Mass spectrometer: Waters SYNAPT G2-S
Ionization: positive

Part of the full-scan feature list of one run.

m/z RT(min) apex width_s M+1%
174.128 4.98 2.5e2 56 -
251.903 4.98 2.4e2 23 -
261.114 4.98 1.5e2 36 -
253.143 5.06 1.0e3 23 -
245.895 5.06 9.8e2 79 -
251.125 5.06 7.3e2 28 -
165.091 5.06 5.6e2 41 -
223.170 5.06 3.9e2 33 -
399.162 5.06 3.4e2 48 -
270.911 5.06 2.7e2 56 -
192.921 5.06 2.4e2 28 -
227.884 5.06 2.1e2 56 -
178.123 5.06 1.9e2 31 -
327.910 5.06 1.4e2 28 -
289.103 5.11 1.2e3 20 -
167.918 5.11 8.7e2 92 -
199.021 5.11 7.7e2 15 -
192.949 5.11 7.0e2 59 -
149.097 5.11 7.0e2 24 -
553.237 5.11 3.9e2 28 -
288.922 5.11 3.7e2 131 -
545.286 5.11 3.5e2 31 -
313.881 5.11 2.3e2 60 -
123.045 5.11 2.3e2 32 -
120.082 5.11 2.3e2 23 -
343.131 5.11 1.9e2 23 -
159.958 5.19 9.9e2 76 -
181.086 5.19 9.5e2 24 -
385.147 5.19 7.4e2 28 -
201.887 5.19 3.5e2 84 -
285.883 5.19 2.3e2 39 -
149.909 5.19 2.1e2 36 -
130.967 5.25 9.0e2 181 -
142.967 5.25 8.8e2 221 -
250.900 5.25 7.3e2 103 -
286.922 5.25 4.1e2 39 -
195.089 5.25 3.6e2 23 -
213.923 5.25 3.6e2 67 -
245.077 5.25 3.3e2 28 -
287.920 5.25 3.0e2 64 -
266.916 5.25 2.1e2 47 -
218.928 5.31 1.3e3 88 -
151.923 5.31 1.3e3 120 -
144.993 5.31 1.0e3 240 -
177.055 5.31 6.5e2 32 -
214.917 5.31 5.8e2 47 -
108.082 5.31 3.3e2 31 -
285.076 5.31 3.2e2 36 -
230.891 5.31 2.3e2 51 -
150.915 5.31 2.3e2 64 -
245.102 5.31 2.2e2 24 -
389.814 5.31 2.1e2 44 -
284.903 5.31 1.8e2 47 -
345.178 5.38 1.4e3 23 -
429.174 5.38 1.0e3 20 -
168.103 5.38 5.0e2 41 -
269.911 5.38 4.4e2 99 -
307.860 5.38 3.1e2 64 -
191.933 5.38 2.6e2 28 -
117.936 5.44 1.0e3 231 -
209.928 5.44 8.6e2 156 -
286.918 5.44 4.4e2 28 -
171.101 5.44 3.3e2 16 -
279.866 5.44 2.6e2 31 -
236.939 5.52 1.1e3 196 -
149.060 5.52 6.6e2 16 -
239.059 5.52 4.4e2 39 -
224.129 5.52 2.9e2 28 -
305.156 5.52 2.6e2 41 -
177.901 5.52 2.0e2 47 -
124.086 5.58 5.3e2 20 -
289.127 5.58 3.4e2 20 -
167.057 5.58 2.5e2 41 -
112.968 5.58 2.3e2 36 -
217.084 5.66 7.7e2 56 -
425.141 5.66 6.6e2 20 -
331.207 5.66 3.5e2 36 -
197.910 5.66 3.3e2 51 -
247.893 5.66 3.1e2 24 -
357.842 5.66 2.7e2 71 -
290.860 5.66 2.4e2 56 -
361.149 5.66 1.8e2 36 -
407.132 5.71 8.0e2 41 -
455.186 5.71 6.1e2 36 -
196.913 5.71 6.0e2 79 -
214.920 5.71 4.7e2 67 -
175.114 5.71 3.8e2 28 -
345.186 5.77 1.4e3 16 -
327.167 5.77 1.1e3 33 -
295.162 5.77 6.0e2 28 -
113.940 5.77 2.8e2 20 -
345.191 5.85 1.3e3 28 -
486.233 5.85 8.1e2 23 -
287.101 5.85 6.1e2 101 -
232.989 5.85 4.3e2 51 -
280.097 5.85 3.5e2 84 -
321.168 5.85 2.6e2 23 -
231.101 5.91 4.3e2 20 -
245.117 5.99 1.4e3 17 -
141.070 5.99 1.4e3 37 -
128.063 5.99 1.3e3 57 -
235.170 5.99 1.3e3 69 -
407.164 5.99 1.2e3 21 -
223.096 5.99 1.1e3 28 -
155.086 5.99 1.1e3 45 -
157.102 5.99 1.1e3 65 -
479.150 5.99 1.0e3 17 -
129.070 5.99 9.6e2 65 -
236.168 5.99 9.6e2 37 -
185.133 5.99 8.6e2 60 -
169.102 5.99 8.2e2 28 -
551.282 5.99 8.1e2 52 -
153.070 5.99 7.3e2 24 -
451.154 5.99 7.0e2 52 -
317.120 5.99 5.2e2 48 -
247.169 5.99 3.8e2 23 -
245.080 5.99 3.7e2 45 -
412.169 5.99 3.6e2 21 -
372.238 6.05 1.4e3 13 -
467.190 6.05 1.3e3 24 -
205.123 6.05 1.2e3 20 -
173.133 6.05 1.0e3 77 -
181.105 6.05 5.2e2 33 -
221.154 6.13 1.2e3 60 -
203.144 6.13 9.0e2 62 -
427.158 6.13 5.9e2 25 -
385.147 6.18 1.3e3 37 -
121.066 6.18 1.3e3 17 -
149.133 6.18 1.1e3 36 -
254.199 6.18 9.7e2 45 -
165.071 6.18 8.9e2 28 -
171.118 6.18 8.9e2 50 -
239.090 6.18 7.3e2 101 -
152.063 6.18 6.9e2 28 -
177.091 6.18 6.5e2 17 -
215.143 6.18 5.6e2 40 -
499.216 6.18 3.8e2 32 -
145.102 6.24 1.3e3 65 -
107.086 6.24 1.1e3 60 -
109.102 6.24 8.1e2 70 -
435.162 6.24 6.9e2 37 -
217.123 6.24 6.1e2 73 -
133.102 6.32 1.2e3 52 -
433.191 6.32 1.1e3 20 -
195.139 6.32 1.1e3 17 -
185.116 6.32 7.5e2 60 -
305.137 6.32 5.5e2 37 -
282.223 6.32 4.3e2 45 -
279.157 6.38 1.2e3 37 -
194.118 6.38 1.2e3 32 -
130.050 6.38 1.1e3 36 -
167.107 6.38 1.0e3 45 -
295.153 6.38 1.0e3 57 -
261.148 6.38 9.9e2 28 -
177.128 6.38 8.6e2 53 -
179.107 6.38 8.3e2 28 -
537.261 6.38 7.4e2 77 -
204.087 6.46 1.3e3 52 -
321.168 6.46 6.6e2 60 -
507.249 6.46 6.1e2 40 -
273.184 6.46 5.7e2 50 -
189.128 6.46 4.8e2 73 -
237.148 6.52 1.4e3 29 -
135.081 6.52 1.1e3 53 -
175.112 6.52 9.3e2 65 -
249.149 6.52 9.0e2 49 -
247.170 6.52 8.9e2 62 -
231.138 6.52 8.8e2 32 -
163.112 6.52 8.3e2 52 -
305.172 6.52 7.4e2 37 -
249.185 6.52 5.7e2 73 -
110.010 6.52 4.0e2 133 -
415.194 6.60 1.2e3 40 -
137.061 6.60 8.9e2 25 -
239.164 6.60 6.9e2 40 -
344.242 6.60 6.8e2 24 -
553.259 6.66 8.8e2 33 -
297.221 6.66 8.0e2 36 -
201.956 6.66 7.8e2 33 -
319.152 6.66 4.5e2 37 -
337.253 6.72 1.2e3 24 -
263.164 6.72 1.0e3 45 -
193.123 6.72 7.9e2 57 -
118.066 6.80 1.0e3 65 -
141.071 6.80 7.3e2 28 -
268.911 6.80 5.6e2 40 -
280.099 6.86 1.4e3 28 -
151.076 6.86 7.7e2 35 -
303.159 6.86 4.7e2 49 -
373.196 6.86 4.0e2 36 -
309.206 6.86 3.5e2 40 -
265.179 6.94 1.4e3 17 -
201.164 6.94 1.3e3 37 -
179.143 6.94 1.2e3 25 -
463.193 6.94 1.1e3 37 -
175.149 6.94 1.1e3 33 -
323.183 6.94 1.1e3 45 -
207.175 6.94 9.3e2 32 -
465.210 6.94 7.9e2 17 -
521.272 6.94 6.4e2 28 -
365.195 6.94 6.2e2 40 -
393.227 6.94 5.2e2 32 -
541.297 6.94 4.6e2 32 -
243.210 6.94 4.2e2 33 -
153.067 6.94 3.9e2 33 -
137.965 6.94 3.6e2 128 -
539.286 6.94 3.5e2 40 -
377.230 6.99 5.5e2 20 -
205.123 6.99 3.6e2 41 -
199.149 7.07 1.2e3 15 -
215.180 7.07 9.8e2 15 -
309.166 7.07 5.0e2 25 -
221.116 7.07 4.4e2 32 -
384.274 7.13 1.3e3 48 -
589.297 7.13 1.1e3 28 -
344.189 7.13 9.5e2 24 -
171.102 7.13 5.2e2 28 -
483.253 7.19 1.2e3 25 -
321.258 7.19 1.0e3 28 -
163.149 7.19 8.4e2 65 -
259.096 7.19 8.1e2 15 -
509.235 7.19 3.3e2 25 -
375.215 7.19 3.2e2 25 -
331.189 7.19 3.1e2 36 -
251.161 7.19 2.6e2 48 -
134.070 7.19 2.1e2 20 -
289.177 7.27 8.4e2 25 -
185.132 7.27 5.6e2 36 -
361.145 7.27 3.5e2 67 -
301.140 7.27 3.0e2 48 -
419.246 7.27 2.4e2 48 -
308.208 7.33 7.5e2 16 -
193.133 7.33 3.0e2 36 -
207.111 7.40 5.5e2 69 -
236.167 7.40 3.8e2 72 -
335.185 7.40 2.5e2 33 -
315.170 7.46 1.2e3 28 -
301.180 7.46 9.7e2 33 -
441.186 7.46 5.9e2 15 -
279.156 7.54 4.3e2 48 -
101.965 7.54 3.2e2 108 -
287.101 7.54 3.0e2 33 -
104.072 7.54 2.2e2 23 -
449.250 7.60 1.4e3 20 -
493.278 7.60 1.0e3 20 -
184.887 7.60 6.8e2 28 -
537.305 7.60 6.0e2 20 -
213.148 7.60 3.3e2 20 -
156.891 7.60 1.8e2 24 -
110.072 7.60 1.5e2 28 -
221.114 7.60 1.4e2 23 -
302.080 7.66 2.5e2 56 -
245.098 7.66 2.0e2 41 -
343.188 7.73 2.8e2 39 -
293.176 7.73 1.7e2 31 -
449.198 7.73 1.6e2 24 -
228.269 7.79 8.7e2 28 -
371.163 7.79 5.4e2 59 -
277.179 7.79 3.8e2 48 -
245.151 7.79 2.4e2 36 -
245.881 7.79 2.0e2 31 -
117.960 7.87 1.4e3 123 -
329.231 7.87 6.6e2 20 -
282.224 7.87 3.0e2 28 -
288.921 7.87 3.0e2 36 -
310.201 7.87 2.4e2 28 -
333.152 7.87 2.4e2 52 -
372.237 7.87 2.1e2 39 -
272.294 7.93 1.1e3 24 -
102.955 7.93 6.0e2 112 -
159.118 7.93 1.4e2 44 -
249.184 8.00 1.1e3 23 -
337.240 8.00 3.2e2 44 -
145.955 8.00 3.1e2 60 -
265.179 8.00 2.8e2 48 -
145.103 8.00 1.9e2 56 -
100.511 8.06 8.2e2 128 -
186.186 8.06 6.9e2 28 -
345.205 8.06 5.4e2 20 -
112.968 8.06 3.8e2 44 -
230.142 8.06 2.9e2 48 -
182.963 8.06 2.9e2 84 -
100.014 8.06 2.3e2 72 -
116.961 8.06 1.9e2 36 -
273.170 8.12 4.7e2 72 -
108.069 8.12 3.8e2 68 -
245.102 8.12 3.3e2 48 -
331.208 8.12 2.0e2 56 -
299.185 8.20 8.0e2 28 -
283.190 8.20 5.0e2 28 -
311.126 8.20 4.9e2 23 -
259.168 8.20 4.2e2 28 -
156.045 8.20 4.1e2 36 -
351.215 8.20 3.9e2 28 -
132.056 8.20 3.7e2 81 -
142.987 8.20 3.6e2 112 -
140.988 8.20 2.8e2 87 -
291.194 8.20 2.7e2 39 -
247.166 8.20 2.4e2 67 -
130.066 8.20 2.4e2 64 -
395.241 8.25 9.7e2 16 -
367.245 8.25 5.0e2 28 -
119.090 8.25 3.1e2 48 -
279.194 8.25 1.9e2 20 -
436.351 8.33 3.6e2 21 -
167.987 8.33 3.2e2 68 -
136.112 8.33 1.7e2 20 -
286.312 8.39 1.1e3 20 -
200.202 8.39 8.0e2 20 -
436.344 8.39 6.8e2 16 -
329.210 8.39 5.6e2 16 -
174.090 8.39 4.5e2 116 -
321.204 8.39 4.5e2 20 -
437.350 8.39 4.1e2 24 -
178.123 8.39 2.3e2 112 -
125.972 8.39 2.2e2 56 -
191.105 8.39 1.9e2 56 -
104.072 8.39 1.5e2 44 -
385.179 8.47 1.4e3 44 31
215.890 8.47 5.0e2 36 -
239.087 8.47 3.5e2 36 -
125.072 8.47 2.6e2 28 -
157.086 8.53 2.6e2 28 -
126.961 8.58 8.2e2 89 -
263.198 8.58 6.1e2 20 -
293.208 8.58 5.4e2 43 -
401.153 8.58 3.4e2 36 -
138.981 8.58 2.5e2 67 -
119.958 8.58 2.0e2 84 -
111.093 8.58 1.5e2 43 -
105.034 8.66 5.8e2 12 -
163.076 8.66 5.5e2 20 -
101.958 8.66 3.0e2 79 -
143.960 8.72 5.6e2 148 -
165.992 8.72 5.2e2 120 -
143.982 8.72 4.7e2 135 -
242.849 8.72 2.8e2 56 -
245.881 8.72 2.6e2 23 -
353.173 8.72 2.3e2 20 -
379.246 8.80 7.7e2 20 -
235.207 8.80 3.9e2 76 -
133.975 8.80 3.6e2 108 -
317.210 8.80 3.4e2 25 -
176.119 8.80 3.0e2 40 -
119.089 8.80 2.5e2 40 -
280.193 8.80 1.9e2 25 -
279.193 8.86 1.4e3 20 -
277.214 8.86 1.2e3 20 -
383.184 8.86 5.7e2 23 -
273.184 8.86 4.8e2 16 -
243.885 8.86 4.2e2 145 -
163.099 8.86 3.7e2 41 -
621.274 8.86 1.9e2 44 -
508.384 8.94 5.5e2 20 -
595.354 8.94 4.5e2 28 -
349.237 8.99 5.5e2 33 -
319.226 8.99 4.3e2 23 -
311.219 9.05 1.1e3 20 -
321.240 9.05 7.9e2 15 -
701.403 9.05 6.2e2 40 -
371.221 9.05 4.3e2 28 -
343.223 9.05 4.0e2 32 -
345.238 9.13 1.1e3 17 -
350.267 9.19 1.3e3 17 -
245.101 9.19 5.4e2 28 -
309.204 9.27 1.2e3 25 -
399.214 9.27 8.0e2 17 -
701.412 9.27 7.2e2 32 -
182.059 9.27 4.2e2 97 -
195.089 9.27 3.3e2 28 -
151.124 9.27 2.3e2 40 -
307.224 9.33 6.3e2 25 -
686.439 9.33 5.3e2 28 -
443.295 9.33 5.1e2 24 -
263.237 9.33 4.4e2 35 -
284.813 9.33 4.2e2 53 -
389.265 9.33 3.9e2 20 -
577.245 9.33 3.3e2 61 -
280.098 9.33 3.1e2 49 -
517.369 9.41 1.2e3 24 -
703.539 9.41 8.1e2 12 -
409.268 9.41 7.4e2 15 -
677.478 9.41 7.3e2 15 -
138.056 9.41 7.1e2 32 -
362.763 9.41 4.1e2 85 -
400.217 9.41 4.0e2 20 -
339.158 9.41 2.8e2 97 -
795.541 9.47 1.2e3 25 -
503.333 9.47 1.1e3 20 41
622.472 9.47 7.7e2 24 -
571.460 9.47 6.9e2 20 -
242.848 9.47 5.5e2 65 -
497.392 9.47 4.7e2 20 -
413.228 9.47 3.9e2 28 -
165.049 9.47 2.5e2 40 -
187.126 9.52 1.3e3 108 -
268.850 9.52 1.0e3 93 -
735.524 9.52 7.3e2 24 -
319.261 9.52 7.2e2 25 -
239.089 9.52 6.5e2 108 -
